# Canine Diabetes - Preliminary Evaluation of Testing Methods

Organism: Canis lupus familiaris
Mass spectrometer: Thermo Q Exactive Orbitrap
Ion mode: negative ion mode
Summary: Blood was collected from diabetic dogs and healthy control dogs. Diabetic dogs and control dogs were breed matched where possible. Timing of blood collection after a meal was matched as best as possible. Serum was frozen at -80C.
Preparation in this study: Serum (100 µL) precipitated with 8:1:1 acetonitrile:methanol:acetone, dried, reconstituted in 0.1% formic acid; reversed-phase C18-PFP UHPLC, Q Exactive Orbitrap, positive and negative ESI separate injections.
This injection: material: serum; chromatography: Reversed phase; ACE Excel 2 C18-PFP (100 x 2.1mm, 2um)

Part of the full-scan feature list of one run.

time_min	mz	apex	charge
0.85	100.040	1.6e5	-
0.85	203.067	1.5e5	-
0.85	166.924	1.4e5	-
0.85	239.041	1.2e5	-
0.85	158.046	1.0e5	-
0.85	258.924	7.8e4	-
0.85	245.006	7.2e4	-
0.85	259.986	7.0e4	-
0.85	263.981	6.0e4	-
0.85	136.932	5.9e4	-
0.85	340.974	5.6e4	-
0.85	304.982	5.0e4	-
0.85	246.970	4.6e4	-
0.85	222.062	4.4e4	-
0.85	334.957	3.7e4	-
0.86	233.078	3.8e5	-
0.86	312.943	3.3e5	1
0.86	182.013	2.8e5	-
0.86	271.009	2.4e5	-
0.86	145.008	1.6e5	-
0.86	235.022	1.5e5	-
0.86	208.917	1.1e5	-
0.86	227.023	7.4e4	-
0.86	142.996	7.3e4	-
0.86	424.920	6.9e4	-
0.86	252.907	6.8e4	-
0.86	351.110	5.5e4	-
0.86	401.094	4.7e4	-
0.86	279.083	4.4e4	-
0.86	267.072	4.3e4	-
0.86	261.023	3.7e4	-
0.86	101.007	3.6e4	-
0.86	142.014	3.2e4	-
0.88	233.025	3.3e5	-
0.88	341.109	2.1e5	-
0.88	243.054	2.0e5	-
0.88	194.997	2.0e5	-
0.88	159.077	1.5e5	-
0.88	287.052	1.4e5	-
0.88	311.008	1.0e5	-
0.88	197.049	9.9e4	-
0.88	439.077	9.9e4	-
0.88	146.010	8.8e4	-
0.88	455.102	6.4e4	-
0.88	292.997	5.9e4	-
0.88	125.036	5.6e4	-
0.88	385.099	5.5e4	-
0.88	263.017	4.9e4	-
0.88	231.955	4.2e4	-
0.88	230.976	3.4e4	-
0.88	138.031	3.1e4	-
0.89	276.066	4.2e5	1
0.89	216.992	2.6e5	-
0.89	291.034	2.1e5	-
0.89	173.002	2.0e5	-
0.89	237.015	1.0e5	-
0.89	247.043	1.0e5	-
0.89	359.120	6.8e4	-
0.89	337.096	5.4e4	-
0.89	348.998	5.3e4	-
0.89	177.004	5.2e4	-
0.89	366.080	4.8e4	-
0.89	120.002	4.0e4	-
0.89	312.060	3.5e4	-
0.89	280.068	3.2e4	-
0.90	88.040	4.2e5	-
0.90	133.081	2.6e5	-
0.90	367.106	2.5e5	-
0.90	160.062	2.4e5	-
0.90	427.019	2.0e5	-
0.90	198.050	1.9e5	-
0.90	364.100	1.2e5	-
0.90	341.999	1.1e5	1
0.90	91.059	8.1e4	-
0.90	276.042	7.2e4	-
0.90	204.980	5.8e4	-
0.90	373.000	5.3e4	-
0.90	455.972	5.3e4	-
0.90	186.956	5.2e4	-
0.90	383.029	4.9e4	-
0.90	203.104	4.9e4	-
0.90	240.928	4.8e4	-
0.90	190.018	4.6e4	-
0.90	149.003	4.0e4	-
0.90	99.020	3.9e4	-
0.90	204.051	3.7e4	-
0.90	314.034	3.3e4	-
0.91	313.065	1.4e5	-
0.91	145.098	1.3e5	-
0.91	335.048	1.3e5	-
0.91	380.083	1.0e5	-
0.91	403.061	8.6e4	-
0.91	141.067	6.3e4	-
0.91	243.028	4.7e4	-
0.91	96.009	4.5e4	-
0.91	389.050	4.2e4	-
0.91	154.062	4.1e4	-
0.91	176.056	3.8e4	-
0.91	73.029	3.6e4	-
0.91	206.973	3.4e4	-
